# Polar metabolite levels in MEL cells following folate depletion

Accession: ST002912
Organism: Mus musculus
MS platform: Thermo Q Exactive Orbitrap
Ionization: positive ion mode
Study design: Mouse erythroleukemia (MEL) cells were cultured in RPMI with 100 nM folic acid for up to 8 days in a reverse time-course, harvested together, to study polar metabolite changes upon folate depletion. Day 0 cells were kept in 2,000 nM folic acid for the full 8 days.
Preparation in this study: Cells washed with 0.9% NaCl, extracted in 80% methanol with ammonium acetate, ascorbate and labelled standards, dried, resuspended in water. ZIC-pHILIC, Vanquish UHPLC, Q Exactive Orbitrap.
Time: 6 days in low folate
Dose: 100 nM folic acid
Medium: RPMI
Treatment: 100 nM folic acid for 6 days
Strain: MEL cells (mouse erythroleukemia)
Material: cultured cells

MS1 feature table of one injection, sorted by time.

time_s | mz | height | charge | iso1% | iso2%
1150 | 70.753 | 9.9e4 | - | - | -
1150 | 319.894 | 9.1e4 | - | - | -
1150 | 394.365 | 5.9e4 | - | - | -
1150 | 316.905 | 5.8e4 | - | - | -
1150 | 426.868 | 2.7e5 | - | - | -
1151 | 844.774 | 6.9e5 | - | - | -
1151 | 895.784 | 6.5e5 | - | - | -
1151 | 561.828 | 6.3e5 | - | - | -
1151 | 550.837 | 6.2e5 | - | - | -
1151 | 603.819 | 5.6e5 | - | - | -
1151 | 519.838 | 5.5e5 | - | - | -
1151 | 842.801 | 5.2e5 | - | - | -
1151 | 420.866 | 5.0e5 | - | - | -
1151 | 517.865 | 5.0e5 | - | - | -
1151 | 855.765 | 4.9e5 | - | - | -
1151 | 663.847 | 4.9e5 | - | - | -
1151 | 583.810 | 4.7e5 | - | - | -
1151 | 802.783 | 4.7e5 | - | - | -
1151 | 948.765 | 4.2e5 | - | - | -
1151 | 886.764 | 4.0e5 | - | - | -
1151 | 990.757 | 3.9e5 | - | - | -
1151 | 959.756 | 3.5e5 | - | - | -
1151 | 697.320 | 3.4e5 | - | - | -
1151 | 979.766 | 3.3e5 | - | - | -
1151 | 824.765 | 3.3e5 | - | - | -
1151 | 781.303 | 2.9e5 | - | - | -
1151 | 865.285 | 2.8e5 | 2 | 64 | -
1151 | 655.330 | 2.8e5 | - | - | -
1151 | 506.873 | 2.6e5 | - | - | -
1151 | 823.795 | 2.5e5 | - | - | -
1151 | 378.879 | 2.5e5 | - | - | -
1151 | 728.321 | 2.5e5 | 2 | 64 | -
1151 | 877.746 | 2.3e5 | - | - | -
1151 | 537.873 | 2.3e5 | - | - | -
1151 | 532.833 | 2.1e5 | - | - | -
1151 | 413.266 | 2.0e5 | - | - | -
1151 | 488.869 | 2.0e5 | - | - | -
1151 | 374.857 | 1.8e5 | - | - | -
1151 | 908.746 | 1.8e5 | - | - | -
1151 | 371.882 | 1.8e5 | - | - | -
1151 | 792.293 | 1.7e5 | - | - | -
1151 | 250.948 | 1.7e5 | - | - | -
1151 | 918.267 | 1.6e5 | - | - | -
1151 | 854.293 | 1.6e5 | - | - | -
1151 | 862.810 | 1.5e5 | - | - | -
1151 | 540.348 | 1.4e5 | - | - | -
1151 | 423.880 | 1.4e5 | - | - | -
1151 | 487.366 | 1.2e5 | - | - | -
1151 | 414.849 | 1.2e5 | - | - | -
1151 | 542.320 | 1.2e5 | - | - | -
1151 | 72.758 | 1.2e5 | - | - | -
1151 | 529.357 | 1.1e5 | - | - | -
1151 | 70.315 | 1.1e5 | - | - | -
1151 | 72.757 | 1.1e5 | - | - | -
1151 | 518.365 | 1.1e5 | - | - | -
1151 | 70.754 | 1.1e5 | - | - | -
1151 | 843.301 | 1.1e5 | - | - | -
1151 | 77.643 | 1.0e5 | - | - | -
1151 | 77.642 | 9.9e4 | - | - | -
1151 | 307.896 | 9.7e4 | - | - | -
1151 | 401.898 | 7.6e4 | - | - | -
1151 | 398.841 | 6.7e4 | - | - | -
1151 | 531.815 | 7.5e4 | - | - | -
1152 | 950.738 | 3.4e5 | - | - | -
1152 | 404.886 | 2.8e5 | - | - | -
1152 | 770.311 | 2.7e5 | 2 | 58 | -
1152 | 888.738 | 1.8e5 | - | - | -
1152 | 835.755 | 1.6e5 | - | - | -
1152 | 938.277 | 1.6e5 | - | - | -
1152 | 102.974 | 1.3e5 | - | - | -
1152 | 500.329 | 1.2e5 | - | - | -
1152 | 357.908 | 1.1e5 | - | - | -
1152 | 660.779 | 1.1e5 | - | - | -
1152 | 228.195 | 1.0e5 | - | - | -
1152 | 422.869 | 5.6e4 | - | - | -
1154 | 342.886 | 5.4e5 | - | - | -
1154 | 442.900 | 5.2e5 | - | - | -
1154 | 425.867 | 5.0e5 | - | - | -
1154 | 382.879 | 4.0e5 | - | - | -
1154 | 667.792 | 3.8e5 | - | - | -
1154 | 488.840 | 3.4e5 | - | - | -
1154 | 897.756 | 2.8e5 | - | - | -
1154 | 739.312 | 2.8e5 | 2 | 106 | -
1154 | 870.701 | 2.4e5 | - | - | -
1154 | 528.887 | 2.3e5 | - | - | -
1154 | 340.860 | 2.1e5 | - | - | -
1154 | 721.777 | 1.8e5 | - | - | -
1154 | 484.843 | 1.8e5 | - | - | -
1154 | 635.320 | 1.7e5 | - | - | -
1154 | 593.330 | 1.3e5 | - | - | -
1154 | 235.013 | 1.3e5 | - | - | -
1154 | 422.884 | 1.2e5 | - | - | -
1154 | 318.880 | 1.2e5 | - | - | -
1154 | 700.795 | 1.1e5 | - | - | -
1154 | 976.666 | 1.1e5 | - | - | -
1154 | 79.647 | 9.9e4 | - | - | -
1154 | 120.972 | 9.3e4 | - | - | -
1154 | 79.646 | 7.8e4 | - | - | -
1154 | 82.089 | 6.9e4 | - | - | -
1154 | 414.375 | 6.3e4 | - | - | -
1154 | 356.897 | 5.3e4 | - | - | -
1154 | 509.347 | 9.1e4 | - | - | -
1155 | 645.810 | 4.7e5 | - | - | -
1155 | 466.856 | 4.7e5 | - | - | -
1155 | 594.802 | 3.7e5 | - | - | -
1155 | 709.783 | 3.6e5 | - | - | -
1155 | 465.886 | 3.5e5 | - | - | -
1155 | 360.878 | 3.2e5 | - | - | -
1155 | 509.850 | 3.1e5 | 1 | 47 | -
1155 | 633.348 | 2.8e5 | - | - | -
1155 | 128.905 | 2.8e5 | - | - | -
1155 | 815.747 | 2.6e5 | - | - | -
1155 | 762.765 | 2.6e5 | - | - | -
1155 | 812.303 | 2.3e5 | - | - | -
1155 | 274.925 | 2.2e5 | - | - | -
1155 | 823.294 | 2.1e5 | - | - | -
1155 | 226.936 | 2.1e5 | - | - | -
1155 | 475.873 | 1.9e5 | - | - | -
1155 | 907.275 | 1.8e5 | - | - | -
1155 | 444.851 | 1.7e5 | - | - | -
1155 | 274.890 | 1.6e5 | - | - | -
1155 | 464.856 | 1.5e5 | - | - | -
1155 | 340.864 | 1.5e5 | - | - | -
1155 | 761.293 | 1.4e5 | - | - | -
1155 | 550.815 | 1.3e5 | - | - | -
1155 | 261.130 | 1.1e5 | - | - | -
1155 | 719.302 | 1.0e5 | - | - | -
1155 | 498.830 | 9.4e4 | - | - | -
1155 | 352.899 | 8.7e4 | - | - | -
1155 | 73.195 | 8.5e4 | - | - | -
1155 | 360.890 | 7.5e4 | - | - | -
1155 | 275.058 | 6.8e4 | - | - | -
1155 | 442.875 | 6.6e4 | - | - | -
1155 | 403.383 | 6.5e4 | - | - | -
1155 | 329.891 | 6.3e4 | - | - | -
1155 | 275.034 | 5.6e4 | - | - | -
1155 | 414.269 | 5.5e4 | - | - | -
1156 | 463.873 | 5.2e4 | - | - | -
1157 | 234.077 | 5.8e5 | - | - | -
1157 | 128.915 | 4.7e5 | - | - | -
1157 | 128.961 | 3.1e5 | - | - | -
1157 | 168.939 | 2.8e5 | - | - | -
1157 | 212.032 | 2.6e5 | - | - | -
1157 | 298.922 | 2.5e5 | - | - | -
1157 | 234.902 | 2.1e5 | - | - | -
1157 | 877.746 | 1.8e5 | - | - | -
1157 | 436.356 | 1.3e5 | 2 | 49 | -
1157 | 73.196 | 8.9e4 | - | - | -
1157 | 274.789 | 8.4e4 | - | - | -
1157 | 462.878 | 7.8e4 | - | - | -
1157 | 401.898 | 7.4e4 | - | - | -
1157 | 456.366 | 7.0e4 | - | - | -
1157 | 486.896 | 6.1e4 | - | - | -
1157 | 433.882 | 5.0e4 | - | - | -
1158 | 312.907 | 2.6e5 | - | - | -
1158 | 675.339 | 2.2e5 | - | - | -
1158 | 128.969 | 1.8e5 | - | - | -
1158 | 398.872 | 1.3e5 | - | - | -
1158 | 316.188 | 8.8e4 | - | - | -
1158 | 254.932 | 7.2e4 | - | - | -
1158 | 380.853 | 6.8e4 | - | - | -
1158 | 498.356 | 5.7e4 | 2 | 90 | -
1158 | 536.166 | 5.4e4 | - | - | -
1160 | 781.802 | 1.2e5 | - | - | -
1161 | 484.895 | 5.3e5 | - | - | -
1161 | 268.893 | 2.7e5 | - | - | -
1161 | 464.844 | 1.4e5 | - | - | -
1161 | 340.864 | 7.2e4 | - | - | -
1161 | 253.923 | 6.6e4 | - | - | -
1161 | 582.272 | 6.2e4 | - | - | -
1161 | 316.905 | 6.1e4 | - | - | -
1161 | 319.894 | 6.1e4 | - | - | -
1162 | 358.880 | 1.7e5 | - | - | -
1162 | 128.963 | 1.4e5 | - | - | -
1162 | 634.849 | 1.2e5 | - | - | -
1162 | 332.868 | 5.9e4 | - | - | -
1162 | 296.051 | 5.5e4 | - | - | -
1162 | 261.121 | 5.3e4 | - | - | -
1165 | 128.993 | 2.8e5 | - | - | -
1165 | 96.957 | 5.0e4 | - | - | -
1167 | 173.078 | 6.1e4 | - | - | -
1168 | 206.943 | 2.7e5 | - | - | -
1168 | 128.994 | 1.3e5 | - | - | -
1168 | 128.942 | 9.2e4 | - | - | -
1168 | 136.950 | 7.8e4 | - | - | -
1168 | 91.743 | 5.9e4 | - | - | -
1170 | 78.956 | 4.7e5 | - | - | -
1170 | 128.915 | 1.8e5 | - | - | -
1171 | 674.746 | 5.8e4 | - | - | -
1171 | 732.802 | 5.7e4 | - | - | -
1171 | 714.766 | 5.7e4 | - | - | -
1171 | 128.071 | 4.9e4 | - | - | -
1172 | 396.874 | 1.8e5 | - | - | -
1172 | 568.784 | 1.7e5 | - | - | -
1172 | 564.838 | 1.1e5 | - | - | -
1172 | 120.972 | 1.1e5 | - | - | -
1172 | 586.820 | 9.9e4 | - | - | -
1172 | 648.820 | 9.7e4 | - | - | -
1172 | 630.784 | 9.7e4 | - | - | -
1172 | 652.765 | 8.7e4 | - | - | -
1172 | 608.802 | 8.5e4 | - | - | -
1172 | 144.920 | 5.8e4 | - | - | -
1172 | 114.111 | 5.5e4 | - | - | -
1172 | 608.776 | 5.2e4 | - | - | -
1173 | 542.857 | 1.9e5 | - | - | -
1173 | 502.838 | 1.3e5 | - | - | -
1173 | 524.820 | 1.1e5 | - | - | -
1174 | 334.874 | 6.7e5 | 1 | 4 | 7
1174 | 396.848 | 5.5e5 | 1 | 4 | 5
1174 | 312.892 | 4.5e5 | - | - | -
1174 | 462.820 | 3.5e5 | 1 | 7 | 8
1174 | 418.856 | 2.8e5 | - | - | -
1174 | 440.838 | 2.0e5 | - | - | -
1174 | 268.902 | 1.9e5 | - | - | -
1174 | 502.813 | 1.8e5 | 1 | 11 | 7
1174 | 480.856 | 1.6e5 | 1 | 6 | 12
1174 | 228.909 | 1.4e5 | - | - | -
1174 | 692.783 | 1.1e5 | - | - | -
1174 | 670.803 | 1.1e5 | - | - | -
1174 | 546.803 | 8.3e4 | - | - | -
1174 | 584.758 | 7.9e4 | - | - | -
1174 | 374.892 | 7.1e4 | - | - | -
1175 | 224.912 | 1.8e5 | - | - | -
1175 | 190.107 | 5.6e4 | - | - | -
1176 | 290.910 | 7.3e4 | - | - | -
1177 | 412.822 | 2.6e5 | - | - | -
1177 | 478.794 | 1.7e5 | - | - | -
1177 | 456.812 | 1.2e5 | - | - | -
1177 | 518.787 | 8.9e4 | - | - | -
1177 | 500.869 | 7.1e4 | - | - | -
1177 | 580.813 | 6.7e4 | - | - | -
1177 | 540.794 | 5.6e4 | - | - | -
1177 | 646.758 | 5.5e4 | - | - | -
1177 | 496.830 | 9.8e4 | - | - | -
1177 | 518.812 | 6.8e4 | - | - | -
1178 | 372.829 | 3.7e5 | 1 | 2 | 13
1178 | 350.847 | 3.6e5 | 1 | 4 | 16
1178 | 328.866 | 3.3e5 | - | - | -
1178 | 494.768 | 1.5e5 | - | - | -
1178 | 434.830 | 1.3e5 | - | - | -
1178 | 558.830 | 1.2e5 | - | - | -
1178 | 412.848 | 1.2e5 | - | - | -
1178 | 218.896 | 8.1e4 | - | - | -
1178 | 202.917 | 6.6e4 | - | - | -
1178 | 160.893 | 6.1e4 | - | - | -
1178 | 600.731 | 5.2e4 | - | - | -
1178 | 596.787 | 5.0e4 | - | - | -
1180 | 388.803 | 2.8e5 | - | - | -
1180 | 128.107 | 2.3e5 | - | - | -
1180 | 428.796 | 1.7e5 | - | - | -
1180 | 80.954 | 1.7e5 | - | - | -
1180 | 156.945 | 1.7e5 | - | - | -
1180 | 222.917 | 1.3e5 | - | - | -
1180 | 510.742 | 1.2e5 | - | - | -
1180 | 574.804 | 1.2e5 | - | - | -
1180 | 472.786 | 8.8e4 | - | - | -
1180 | 200.164 | 6.8e4 | - | - | -
1180 | 234.869 | 6.4e4 | - | - | -
1180 | 196.938 | 6.3e4 | - | - | -
1180 | 534.786 | 6.0e4 | - | - | -
1180 | 390.801 | 5.7e4 | - | - | -
1180 | 240.886 | 5.1e4 | - | - | -
1180 | 450.804 | 1.0e5 | - | - | -
1180 | 512.804 | 8.2e4 | - | - | -
1180 | 284.876 | 6.5e4 | - | - | -
1181 | 366.821 | 3.3e5 | 1 | 2 | 24
1181 | 428.822 | 1.5e5 | - | - | -
1181 | 526.716 | 1.1e5 | - | - | -
1181 | 612.759 | 7.0e4 | - | - | -
1181 | 488.761 | 6.5e4 | - | - | -
1181 | 550.760 | 6.2e4 | - | - | -
1181 | 712.715 | 5.6e4 | - | - | -
1181 | 300.841 | 5.3e4 | - | - | -
1181 | 212.912 | 5.1e4 | - | - | -
1182 | 322.832 | 5.8e5 | 1 | 3 | 21
1182 | 404.777 | 2.0e5 | - | - | -
1182 | 444.770 | 1.2e5 | - | - | -
1183 | 96.928 | 5.5e5 | - | - | -
1183 | 344.839 | 3.6e5 | 1 | 5 | -
1183 | 244.883 | 1.7e5 | - | - | -
1183 | 590.779 | 1.3e5 | - | - | -
1183 | 466.778 | 1.1e5 | - | - | -
1183 | 528.778 | 1.0e5 | - | - | -
1183 | 178.903 | 1.0e5 | - | - | -
1183 | 306.883 | 9.8e4 | - | - | -
1183 | 460.745 | 9.5e4 | - | - | -
1183 | 406.775 | 6.3e4 | - | - | -
1183 | 504.735 | 6.9e4 | - | - | -
1184 | 628.734 | 8.5e4 | - | - | -
1184 | 566.734 | 5.8e4 | - | - | -
1184 | 542.690 | 7.5e4 | - | - | -
1186 | 382.795 | 4.6e5 | - | - | -
1186 | 444.796 | 2.4e5 | 1 | 3 | 30
1186 | 384.793 | 1.5e5 | - | - | -
1186 | 160.894 | 1.3e5 | - | - | -
1186 | 164.897 | 1.1e5 | - | - | -
1186 | 582.708 | 8.8e4 | - | - | -
1186 | 346.837 | 8.5e4 | - | - | -
1186 | 102.013 | 5.1e4 | - | - | -
1186 | 338.806 | 5.1e5 | 1 | 2 | 28
1187 | 161.905 | 2.2e5 | - | - | -
1187 | 544.752 | 1.5e5 | - | - | -
1187 | 238.891 | 1.5e5 | - | - | -
1187 | 482.752 | 1.4e5 | - | - | -
1187 | 476.718 | 9.5e4 | - | - | -
1187 | 608.751 | 8.9e4 | - | - | -
1187 | 156.042 | 6.4e4 | - | - | -
1187 | 484.750 | 6.0e4 | - | - | -
1187 | 316.815 | 5.7e4 | - | - | -
1187 | 320.836 | 8.5e4 | - | - | -
1189 | 420.751 | 2.5e5 | - | - | -
1189 | 176.866 | 2.4e5 | - | - | -
1189 | 176.883 | 2.0e5 | - | - | -
1189 | 606.752 | 1.8e5 | - | - | -
1189 | 644.708 | 1.4e5 | - | - | -
1189 | 558.664 | 1.3e5 | - | - | -
1189 | 520.709 | 1.2e5 | - | - | -
1189 | 744.664 | 9.8e4 | - | - | -
1189 | 422.749 | 9.0e4 | - | - | -
1189 | 176.864 | 9.0e4 | - | - | -
1189 | 782.619 | 7.7e4 | - | - | -
1189 | 682.662 | 7.5e4 | - | - | -
1189 | 506.796 | 6.6e4 | - | - | -
1189 | 291.640 | 6.2e4 | - | - | -
1189 | 546.750 | 5.9e4 | - | - | -
1189 | 646.706 | 5.9e4 | - | - | -
1189 | 560.662 | 5.5e4 | - | - | -
1189 | 522.707 | 5.3e4 | - | - | -
1190 | 218.891 | 6.8e4 | - | - | -
1190 | 736.593 | 6.5e4 | - | - | -
1191 | 176.867 | 3.3e5 | - | - | -
1191 | 422.814 | 1.9e5 | - | - | -
1191 | 302.809 | 1.2e5 | - | - | -
1191 | 324.855 | 1.1e5 | - | - | -
1191 | 492.692 | 1.1e5 | - | - | -
1191 | 160.909 | 1.1e5 | - | - | -
1191 | 220.864 | 7.0e4 | - | - | -
1191 | 94.933 | 6.9e4 | - | - | -
1191 | 629.681 | 6.6e4 | - | - | -
1193 | 460.770 | 5.7e5 | 1 | 7 | 36
1193 | 622.726 | 5.0e5 | - | - | -
1193 | 538.744 | 4.2e5 | - | - | -
1193 | 560.726 | 3.5e5 | - | - | -
1193 | 660.682 | 3.2e5 | 1 | 16 | 51
1193 | 624.724 | 2.7e5 | - | - | -
1193 | 522.770 | 2.3e5 | 1 | 5 | 36
1193 | 760.638 | 1.9e5 | - | - | -
1193 | 598.682 | 1.7e5 | - | - | -
1193 | 140.917 | 1.7e5 | - | - | -
1193 | 562.724 | 1.6e5 | - | - | -
1193 | 798.593 | 1.4e5 | - | - | -
1193 | 698.637 | 1.4e5 | - | - | -
1193 | 740.655 | 1.1e5 | - | - | -
1193 | 636.637 | 1.0e5 | - | - | -
1193 | 860.593 | 9.2e4 | - | - | -
1193 | 176.938 | 9.1e4 | - | - | -
1193 | 700.635 | 8.8e4 | - | - | -
1193 | 800.591 | 8.8e4 | - | - | -
1193 | 538.681 | 8.8e4 | - | - | -
1193 | 332.162 | 8.2e4 | - | - | -
1193 | 722.682 | 7.2e4 | - | - | -
1193 | 180.877 | 6.8e4 | - | - | -
1193 | 176.953 | 6.3e4 | - | - | -
1193 | 342.828 | 5.6e4 | - | - | -
1193 | 626.723 | 5.3e4 | - | - | -
1193 | 669.668 | 5.3e4 | - | - | -
1193 | 240.874 | 4.9e4 | - | - | -
1194 | 250.051 | 5.4e5 | - | - | -
1194 | 340.829 | 4.6e5 | - | - | -
1194 | 676.655 | 3.8e5 | - | - | -
1194 | 322.857 | 3.7e5 | - | - | -
1194 | 500.724 | 1.2e5 | - | - | -
1194 | 377.791 | 1.2e5 | - | - | -
1194 | 762.636 | 1.1e5 | - | - | -
1194 | 160.896 | 9.9e4 | - | - | -
1194 | 642.696 | 9.3e4 | - | - | -
1194 | 816.567 | 8.9e4 | - | - | -
1194 | 600.680 | 8.0e4 | - | - | -
1194 | 290.832 | 7.9e4 | - | - | -
1194 | 576.635 | 7.0e4 | - | - | -
1194 | 424.812 | 6.8e4 | - | - | -
1194 | 862.591 | 5.8e4 | - | - | -
1194 | 900.547 | 5.3e4 | - | - | -
1194 | 332.842 | 5.3e4 | - | - | -
1194 | 91.743 | 5.1e4 | - | - | -
1195 | 356.777 | 2.6e5 | - | - | -
1195 | 438.723 | 1.2e5 | - | - | -
1195 | 374.749 | 6.6e4 | - | - | -
1196 | 576.700 | 5.0e5 | 1 | 16 | 56
1196 | 436.725 | 2.9e5 | - | - | -
1196 | 440.786 | 2.6e5 | - | - | -
1196 | 238.875 | 2.2e5 | - | - | -
1196 | 778.610 | 1.5e5 | - | - | -
1196 | 280.827 | 1.3e5 | - | - | -
1196 | 814.567 | 1.0e5 | - | - | -
1196 | 838.612 | 8.8e4 | - | - | -
1196 | 256.863 | 8.3e4 | - | - | -
1196 | 98.926 | 6.5e4 | - | - | -
1196 | 510.663 | 6.3e4 | - | - | -
1196 | 854.520 | 6.2e4 | - | - | -
